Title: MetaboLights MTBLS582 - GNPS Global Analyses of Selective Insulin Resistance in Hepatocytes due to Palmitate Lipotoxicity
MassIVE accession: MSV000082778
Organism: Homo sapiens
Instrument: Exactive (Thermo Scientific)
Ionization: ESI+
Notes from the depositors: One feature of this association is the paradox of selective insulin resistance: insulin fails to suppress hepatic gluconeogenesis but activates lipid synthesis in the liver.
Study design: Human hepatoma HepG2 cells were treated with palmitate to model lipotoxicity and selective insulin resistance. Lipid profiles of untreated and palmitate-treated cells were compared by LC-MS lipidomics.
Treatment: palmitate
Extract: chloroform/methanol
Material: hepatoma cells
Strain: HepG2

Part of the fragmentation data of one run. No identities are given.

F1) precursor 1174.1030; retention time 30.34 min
mass:
307.3107 308.2947 325.3214 589.5662
relative abundance:
386 999 399 326

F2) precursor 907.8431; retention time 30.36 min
mass:
307.3106 308.2946 325.3211 589.5665
relative abundance:
435 999 453 324

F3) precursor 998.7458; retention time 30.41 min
mass:
88.9378 116.9683 134.9785 152.9893 195.0361 196.0397 310.3091 839.3236
relative abundance:
29 983 35 72 999 107 31 23

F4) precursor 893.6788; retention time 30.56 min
mass:
81.0707 88.0765 90.0920 308.2948 309.2959 325.3214 547.4714 549.4878 569.4546 571.4692 825.6934
relative abundance:
21 47 37 52 76 39 42 119 76 142 999

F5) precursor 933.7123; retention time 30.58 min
mass:
81.0705 88.0763 90.0919 95.0861 575.5034 597.4847 865.7253
relative abundance:
30 68 39 35 152 229 999

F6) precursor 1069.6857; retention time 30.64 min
mass:
90.9772 158.9640 226.9512 865.7167
relative abundance:
999 745 188 49

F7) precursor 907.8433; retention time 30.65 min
mass:
307.3106 308.2946 325.3213 589.5670
relative abundance:
371 999 401 298

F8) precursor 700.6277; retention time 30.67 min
mass:
89.0062 105.0703 115.0215 131.0857 143.0160 161.0265 384.3255 385.3273 401.3546 418.3506
relative abundance:
374 91 323 37 999 82 116 50 35 32

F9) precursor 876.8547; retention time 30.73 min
mass:
81.0705 95.0859 100.1127 116.9680 195.0364 307.3106 308.2922 309.2970 309.3270 310.3081 311.3131 325.3218 326.3242 327.3367 328.3406 574.5667 591.5804 592.5842 620.4700 646.6325
relative abundance:
25 35 149 82 59 387 992 480 283 999 571 299 174 339 166 21 89 222 24 24

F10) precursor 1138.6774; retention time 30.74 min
mass:
90.9773 135.9713 141.9613 158.9641 159.9673 201.8450 222.8748 226.9514 227.9541 265.9559 343.2289 352.3557 598.4886 770.4329 866.7292 907.5632 919.5447
relative abundance:
879 25 20 916 31 23 23 999 32 28 24 27 35 31 270 32 28

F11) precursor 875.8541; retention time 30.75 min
mass:
81.0704 83.0861 95.0862 116.9682 195.0361 307.3106 308.2946 309.3262 310.3102 325.3208 327.3366 381.3855 591.5816 619.4652 645.6266
relative abundance:
36 31 47 28 62 357 995 356 999 337 328 44 223 27 41

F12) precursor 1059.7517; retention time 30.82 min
mass:
80.9485 90.9773 95.0858 216.9225 217.0179 226.9517 243.9408 359.8188 426.8067 575.5045 597.4852 865.7248 983.1827
relative abundance:
284 113 34 140 678 95 23 22 24 159 269 999 28

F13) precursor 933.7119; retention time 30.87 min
mass:
81.0707 88.0763 90.0918 90.9774 95.0861 109.1016 135.1173 575.5026 597.4852 865.7250
relative abundance:
25 62 43 22 35 24 24 129 237 999

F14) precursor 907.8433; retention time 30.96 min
mass:
226.9503 307.3107 308.2946 325.3211 571.5555 589.5665 839.7044
relative abundance:
26 431 999 451 20 309 43

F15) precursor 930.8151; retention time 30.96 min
mass:
88.0763 629.5590 630.5621 676.5486
relative abundance:
999 153 321 25

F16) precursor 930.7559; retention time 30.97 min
mass:
88.0764 629.5596 630.5626 647.4951 648.4999 674.5138 676.5341
relative abundance:
999 198 376 22 24 22 21

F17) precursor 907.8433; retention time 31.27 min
mass:
226.9520 307.3107 308.2947 325.3212 589.5669
relative abundance:
32 402 999 419 323

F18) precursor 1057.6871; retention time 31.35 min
mass:
90.9773 92.1044 158.9641 226.9512 853.7242
relative abundance:
999 43 691 155 62

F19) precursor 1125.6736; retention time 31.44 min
mass:
90.9773 158.9641 226.9515 853.7246
relative abundance:
846 999 781 253

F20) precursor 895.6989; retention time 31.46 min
mass:
88.0765 90.0921 90.9773 92.1114 95.0863 109.1015 116.9683 152.9895 195.0361 384.3247 401.3533 523.4721 545.4533 549.4905 571.4696 573.4836 577.5184 599.5025 827.7092
relative abundance:
52 38 21 56 41 41 564 39 788 64 42 35 46 74 69 37 53 47 999

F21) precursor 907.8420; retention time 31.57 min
mass:
307.3107 308.2946 325.3212 589.5663
relative abundance:
400 999 398 298

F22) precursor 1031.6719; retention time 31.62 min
mass:
90.9773 158.9641 226.9513 827.7141
relative abundance:
999 674 192 41

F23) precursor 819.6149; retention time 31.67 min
mass:
92.1108 116.9683 118.1229 134.9787 152.9886 195.0362 307.3108 308.2950 325.3204 589.5648
relative abundance:
26 791 25 28 29 999 95 194 88 101

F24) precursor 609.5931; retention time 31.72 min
mass:
200.9524 307.3106 308.2946 309.3263 310.3102 325.3211 327.3369 591.5826
relative abundance:
21 267 907 282 999 292 259 89

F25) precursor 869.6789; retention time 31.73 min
mass:
81.0706 83.0862 85.1018 88.0762 90.0920 90.9772 95.0861 109.1014 523.4726 545.4528 551.5031 573.4862 801.6939
relative abundance:
23 23 30 32 43 35 39 24 113 149 84 57 999

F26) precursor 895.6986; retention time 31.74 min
mass:
81.0705 83.0862 85.1017 88.0763 90.0919 90.9770 95.0859 109.1017 116.9683 195.0363 549.4868 551.5009 571.4700 573.4852 827.7095
relative abundance:
26 25 25 42 38 24 41 24 194 283 103 46 132 67 999

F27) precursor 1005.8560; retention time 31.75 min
mass:
90.9772 158.9640 226.9520 705.5897 1005.8557
relative abundance:
309 195 54 878 999

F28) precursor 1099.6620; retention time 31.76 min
mass:
90.9773 158.9639 226.9512 275.9210 655.1052 740.8707 827.7056 1000.0515 1055.7856
relative abundance:
978 999 837 24 35 30 216 37 34

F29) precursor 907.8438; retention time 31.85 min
mass:
307.3107 308.2947 325.3212 589.5667
relative abundance:
394 999 407 282

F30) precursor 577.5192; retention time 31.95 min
mass:
79.0548 81.0706 83.0863 85.1018 89.0606 92.1050 93.0704 95.0861 97.1019 99.0808 107.0860 109.1016 111.1171 121.1016 123.1170 135.1170 137.1324 149.1326 163.1471 164.9807 239.2368 247.2417 265.2520 313.2721 352.3575 577.5176
relative abundance:
108 741 671 372 32 80 111 999 476 39 137 542 164 225 203 237 112 98 34 27 100 46 105 38 26 917

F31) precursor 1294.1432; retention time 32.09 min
mass:
117.0621 303.2298 645.5564 671.5733 1068.3004
relative abundance:
35 395 152 999 55

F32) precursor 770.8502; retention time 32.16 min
mass:
90.9772 92.1113 158.9641 226.9514 294.9384 362.9256
relative abundance:
243 20 334 999 40 110

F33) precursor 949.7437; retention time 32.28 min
mass:
81.0706 88.0763 90.0919 95.0862 109.1014 577.5189 599.5009 603.5347 625.5179 881.7557
relative abundance:
28 60 41 43 32 111 191 39 62 999

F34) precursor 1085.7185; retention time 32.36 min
mass:
90.9773 158.9641 226.9515 881.7549
relative abundance:
999 679 186 51

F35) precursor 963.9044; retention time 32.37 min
mass:
100.1125 117.1390 364.3568 381.3837 645.6290 662.5429 663.5461
relative abundance:
327 40 249 999 814 71 68

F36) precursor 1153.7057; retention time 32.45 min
mass:
82.0266 90.9773 158.9641 171.9896 226.9513 276.1777 536.8416 882.7645 972.9266
relative abundance:
29 999 858 35 907 39 38 318 45

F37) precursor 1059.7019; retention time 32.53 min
mass:
90.9773 92.1111 158.9641 226.9516 855.7379
relative abundance:
999 20 634 200 38

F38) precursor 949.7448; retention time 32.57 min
mass:
83.0863 88.0763 90.0919 90.9773 95.0860 109.1018 121.1011 135.1170 577.5179 599.5009 603.5365 625.5160 881.7562
relative abundance:
24 37 44 31 43 28 24 23 114 152 42 59 999

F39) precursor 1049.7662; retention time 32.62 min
mass:
80.9486 90.9772 216.9232 217.0182 226.9513 247.1764 551.5038 573.4867 577.5184 599.4995 855.7409 946.3646
relative abundance:
409 175 128 897 37 20 36 79 119 124 999 21

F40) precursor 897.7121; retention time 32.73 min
mass:
83.0864 88.0764 90.0919 90.9773 95.0860 109.1016 116.9684 195.0359 239.2367 551.5035 573.4855 829.7251
relative abundance:
27 33 39 48 28 26 30 44 24 200 235 999

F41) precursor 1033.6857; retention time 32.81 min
mass:
90.9773 158.9641 226.9511 829.7201
relative abundance:
999 627 177 29

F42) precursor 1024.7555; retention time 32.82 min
mass:
80.9486 90.9773 92.1049 216.9231 216.9848 217.0180 218.0220 499.5758 551.4992 552.5061 573.4871 574.4894 829.7242 830.7283 896.8085
relative abundance:
306 129 65 122 29 999 91 27 38 110 51 61 35 695 28

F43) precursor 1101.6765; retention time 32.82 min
mass:
90.9772 158.9640 226.9514 308.2932 829.7250
relative abundance:
811 999 879 21 160

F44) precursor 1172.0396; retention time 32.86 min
mass:
90.9774 92.1048 95.0862 97.1018 158.9641 226.9512 365.3021 551.5029 573.4841 829.7244
relative abundance:
67 21 40 22 82 76 222 176 233 999

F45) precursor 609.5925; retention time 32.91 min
mass:
307.3106 308.2945 309.3264 310.3101 325.3212 327.3368 591.5828
relative abundance:
316 953 317 999 290 290 116

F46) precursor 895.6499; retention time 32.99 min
mass:
81.0705 83.0861 88.0764 89.0796 95.0861 97.1017 109.1017 116.9683 195.0362 577.5209 591.5329 599.5011 613.5177 639.5344
relative abundance:
46 31 999 75 41 33 35 276 346 51 64 67 96 33

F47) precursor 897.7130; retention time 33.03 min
mass:
83.0862 85.1019 88.0764 90.0921 90.9772 95.0861 109.1016 116.9681 195.0361 239.2366 551.5029 573.4846 829.7250
relative abundance:
32 38 41 29 34 32 30 32 29 27 172 226 999

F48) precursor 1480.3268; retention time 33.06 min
mass:
85.1019 184.0724 551.5035 573.4858 829.7251
relative abundance:
25 30 189 210 999

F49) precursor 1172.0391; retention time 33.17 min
mass:
81.0706 83.0866 226.9514 239.2365 277.0462 294.8626 365.3015 551.5024 573.4848 806.9854 818.4584 829.7266
relative abundance:
24 23 28 21 21 25 212 190 160 24 28 999

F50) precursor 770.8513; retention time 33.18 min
mass:
90.9773 158.9641 226.9515 294.9382 362.9260 369.3527
relative abundance:
250 371 999 42 131 37

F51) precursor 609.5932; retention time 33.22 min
mass:
200.9520 307.3105 308.2946 309.3264 310.3102 325.3211 327.3367 591.5825
relative abundance:
28 280 973 317 999 281 277 102
